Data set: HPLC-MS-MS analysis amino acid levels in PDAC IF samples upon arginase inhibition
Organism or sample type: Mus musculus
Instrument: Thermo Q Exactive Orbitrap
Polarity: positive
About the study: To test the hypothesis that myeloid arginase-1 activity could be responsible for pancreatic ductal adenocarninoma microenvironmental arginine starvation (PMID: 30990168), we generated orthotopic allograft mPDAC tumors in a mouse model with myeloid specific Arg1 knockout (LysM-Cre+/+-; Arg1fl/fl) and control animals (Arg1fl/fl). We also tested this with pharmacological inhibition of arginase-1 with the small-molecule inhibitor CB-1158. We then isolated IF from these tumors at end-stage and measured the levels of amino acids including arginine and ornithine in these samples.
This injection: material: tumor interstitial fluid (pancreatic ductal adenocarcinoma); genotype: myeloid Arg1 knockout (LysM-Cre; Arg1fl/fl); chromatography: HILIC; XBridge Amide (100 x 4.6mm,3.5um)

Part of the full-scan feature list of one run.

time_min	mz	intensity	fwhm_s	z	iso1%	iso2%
3.76	372.347	3.6e5	11	1	29	-
3.76	384.772	3.4e5	8	2	44	-
3.76	133.065	3.1e5	16	-	-	-
3.76	345.263	2.7e5	11	-	-	-
3.76	149.096	2.0e5	14	-	-	-
3.76	396.294	1.8e5	13	-	-	-
3.76	482.206	1.7e5	8	-	-	-
3.76	419.372	1.3e5	10	-	-	-
3.76	401.267	1.3e5	11	-	-	-
3.76	331.130	1.3e5	10	-	-	-
3.76	127.039	1.3e5	11	-	-	-
3.76	118.315	1.1e5	14	-	-	-
3.76	442.331	1.1e5	10	-	-	-
3.76	411.286	9.8e4	11	-	-	-
3.76	91.054	9.1e4	13	-	-	-
3.76	460.269	8.4e4	16	-	-	-
3.76	464.358	8.3e4	8	-	-	-
3.76	359.278	8.1e4	8	-	-	-
3.76	446.217	8.0e4	7	-	-	-
3.78	267.122	5.7e5	11	1	21	-
3.78	443.277	3.6e5	11	1	30	-
3.78	367.245	3.4e5	14	1	23	-
3.78	121.065	3.0e5	10	-	-	-
3.78	473.292	3.0e5	16	-	-	-
3.78	118.065	2.8e5	14	-	-	-
3.78	427.302	2.8e5	11	-	-	-
3.78	405.320	2.7e5	10	-	-	-
3.78	391.340	2.6e5	8	-	-	-
3.78	257.057	2.5e5	10	-	-	-
3.78	308.222	2.1e5	10	-	-	-
3.78	450.201	1.8e5	8	-	-	-
3.78	477.357	1.8e5	11	-	-	-
3.78	105.070	1.7e5	6	-	-	-
3.78	198.052	1.7e5	15	-	-	-
3.78	281.102	1.5e5	8	-	-	-
3.78	396.331	1.5e5	11	-	-	-
3.78	298.083	1.3e5	10	-	-	-
3.78	426.324	1.1e5	16	-	-	-
3.78	440.357	1.1e5	10	-	-	-
3.78	117.070	1.1e5	18	-	-	-
3.78	432.552	1.1e5	8	-	-	-
3.78	80.948	1.0e5	17	-	-	-
3.78	460.399	9.9e4	8	-	-	-
3.78	417.260	8.7e4	8	-	-	-
3.78	342.308	7.4e4	18	-	-	-
3.78	316.284	7.0e4	10	-	-	-
3.78	437.372	6.9e4	13	-	-	-
3.78	343.187	6.8e4	11	-	-	-
3.78	101.050	6.4e4	8	-	-	-
3.80	315.110	5.3e5	10	1	12	-
3.80	413.323	3.7e5	10	-	-	-
3.80	356.352	3.5e5	13	1	25	-
3.80	432.366	1.7e5	10	-	-	-
3.80	192.138	1.6e5	11	-	-	-
3.80	295.013	1.6e5	11	-	-	-
3.80	369.169	1.2e5	11	-	-	-
3.80	279.039	1.1e5	11	-	-	-
3.80	348.274	1.0e5	13	-	-	-
3.80	242.211	7.1e4	8	-	-	-
3.80	334.259	6.6e4	7	-	-	-
3.80	106.046	6.6e4	10	-	-	-
3.80	313.236	5.9e4	11	-	-	-
3.83	476.273	2.7e5	16	-	-	-
3.83	429.296	2.3e5	10	-	-	-
3.83	112.896	1.5e5	13	-	-	-
3.83	485.193	1.5e5	10	-	-	-
3.83	84.057	1.0e5	31	-	-	-
3.83	320.065	8.2e4	10	-	-	-
3.83	369.263	6.8e4	16	-	-	-
3.85	418.186	4.4e5	8	1	33	-
3.85	250.178	4.2e5	8	1	14	-
3.85	469.162	3.8e5	13	1	22	-
3.85	485.356	3.7e5	14	2	37	-
3.85	266.152	3.6e5	10	-	-	-
3.85	286.249	3.3e5	10	-	-	-
3.85	441.329	3.2e5	10	2	29	-
3.85	463.342	2.9e5	11	2	73	-
3.85	146.165	2.1e5	13	-	-	-
3.85	376.175	1.6e5	7	-	-	-
3.85	239.128	1.5e5	14	-	-	-
3.85	410.266	1.4e5	6	-	-	-
3.85	436.281	1.4e5	8	-	-	-
3.85	439.114	1.3e5	6	-	-	-
3.85	344.262	1.3e5	7	-	-	-
3.85	357.159	1.2e5	13	-	-	-
3.85	163.075	1.1e5	14	-	-	-
3.85	457.326	1.0e5	11	-	-	-
3.85	288.253	1.0e5	7	-	-	-
3.85	381.159	9.9e4	13	-	-	-
3.85	365.185	9.5e4	13	-	-	-
3.85	370.277	8.7e4	7	-	-	-
3.85	347.258	7.9e4	13	-	-	-
3.85	480.814	6.1e4	9	-	-	-
3.85	343.226	4.5e4	7	-	-	-
3.87	403.175	2.2e5	9	-	-	-
3.87	319.226	1.9e5	9	-	-	-
3.87	401.159	1.3e5	9	-	-	-
3.87	449.326	9.5e4	7	2	52	-
3.87	331.263	8.8e4	6	-	-	-
3.87	451.300	5.4e4	7	-	-	-
3.87	392.769	5.2e4	11	-	-	-
3.87	172.152	5.0e4	13	-	-	-
3.87	229.180	4.9e4	7	-	-	-
3.87	478.329	4.8e4	6	-	-	-
3.87	206.077	4.5e4	7	-	-	-
3.87	244.154	4.4e4	10	-	-	-
3.87	175.148	4.0e4	7	-	-	-
3.90	420.201	5.3e5	9	1	22	-
3.90	214.180	4.6e5	10	1	13	-
3.90	316.211	2.8e5	9	-	-	-
3.90	441.130	1.6e5	7	-	-	-
3.90	283.117	1.4e5	7	-	-	-
3.90	232.191	1.1e5	7	-	-	-
3.90	471.339	9.6e4	9	2	43	-
3.90	489.259	9.3e4	6	-	-	-
3.90	493.352	8.5e4	4	2	83	-
3.90	115.075	8.3e4	19	-	-	-
3.90	327.232	6.7e4	6	-	-	-
3.90	412.290	6.4e4	14	-	-	-
3.90	461.227	5.3e4	4	-	-	-
3.90	252.136	3.9e4	4	-	-	-
3.92	303.232	2.6e5	10	1	22	-
3.92	254.248	1.1e5	6	-	-	-
3.92	390.071	9.1e4	13	-	-	-
3.92	456.316	7.6e4	9	-	-	-
3.92	381.180	7.5e4	7	-	-	-
3.92	493.334	6.5e4	6	-	-	-
3.92	233.078	6.5e4	9	-	-	-
3.92	397.153	5.7e4	6	-	-	-
3.92	449.308	5.6e4	10	-	-	-
3.92	486.360	5.2e4	21	-	-	-
3.92	382.295	4.7e4	16	-	-	-
3.92	384.295	4.0e4	10	-	-	-
3.94	240.232	1.0e5	10	-	-	-
3.94	149.060	7.8e4	12	-	-	-
3.94	151.086	7.2e4	9	-	-	-
3.97	172.133	5.4e5	15	1	9	-
3.97	393.310	1.2e5	14	1	26	-
3.97	464.313	4.0e4	11	-	-	-
3.99	180.102	5.5e4	19	-	-	-
3.99	125.000	5.1e4	14	-	-	-
3.99	450.316	3.0e4	11	2	69	-
4.02	184.073	1.3e5	14	-	-	-
4.05	243.183	8.5e4	14	2	36	-
4.05	442.301	7.1e4	18	-	-	-
4.05	494.342	4.8e4	14	2	44	-
4.05	398.274	4.7e4	16	-	-	-
4.05	472.329	4.7e4	11	2	59	-
4.05	100.039	3.9e4	18	-	-	-
4.05	413.279	3.0e4	8	2	48	-
4.07	90.091	2.8e5	21	-	-	-
4.07	421.295	5.8e4	11	2	41	-
4.07	434.779	4.8e4	8	-	-	-
4.07	283.154	4.4e4	18	-	-	-
4.07	216.196	4.4e4	16	-	-	-
4.07	245.138	3.3e4	14	-	-	-
4.10	146.117	1.1e5	14	-	-	-
4.10	264.180	8.8e4	21	-	-	-
4.10	402.393	7.4e4	9	-	-	-
4.10	486.327	5.9e4	18	-	-	-
4.10	127.112	3.8e4	19	-	-	-
4.12	326.378	3.6e5	8	1	24	-
4.12	219.113	1.7e5	12	-	-	-
4.12	283.117	1.3e5	10	-	-	-
4.12	487.334	1.0e5	9	2	55	-
4.12	279.232	9.2e4	16	1	19	-
4.12	443.308	8.1e4	12	2	50	-
4.12	465.823	5.2e4	11	-	-	-
4.12	494.404	4.9e4	9	-	-	-
4.12	255.065	4.0e4	8	-	-	-
4.12	202.086	3.7e4	10	-	-	-
4.12	378.263	3.3e4	15	-	-	-
4.12	153.135	3.3e4	9	-	-	-
4.12	463.230	3.1e4	11	-	-	-
4.12	277.216	3.1e4	14	-	-	-
4.15	330.336	7.3e5	9	1	19	-
4.15	419.169	4.9e5	9	1	24	-
4.15	212.201	4.0e5	10	1	15	-
4.15	436.196	3.1e5	12	-	-	-
4.15	354.263	1.6e5	10	1	21	-
4.15	401.159	1.6e5	9	1	29	-
4.15	251.185	1.1e5	12	-	-	-
4.15	229.143	7.5e4	19	-	-	-
4.15	398.761	4.9e4	9	-	-	-
4.15	290.232	3.8e4	7	-	-	-
4.15	154.122	3.4e4	21	-	-	-
4.15	315.275	3.3e4	7	-	-	-
4.15	458.419	3.2e4	9	-	-	-
4.15	345.242	3.0e4	9	-	-	-
4.15	260.222	2.9e4	7	-	-	-
4.17	298.346	7.7e5	9	1	17	-
4.17	316.321	4.8e5	9	1	20	-
4.17	466.174	4.1e5	9	1	20	-
4.17	263.200	2.3e5	10	1	16	-
4.17	458.313	1.7e5	9	2	41	-
4.17	436.300	1.6e5	10	2	50	-
4.17	414.287	1.4e5	10	2	40	-
4.17	457.125	1.2e5	10	1	28	-
4.17	398.289	1.2e5	10	-	-	-
4.17	285.110	1.1e5	13	-	-	-
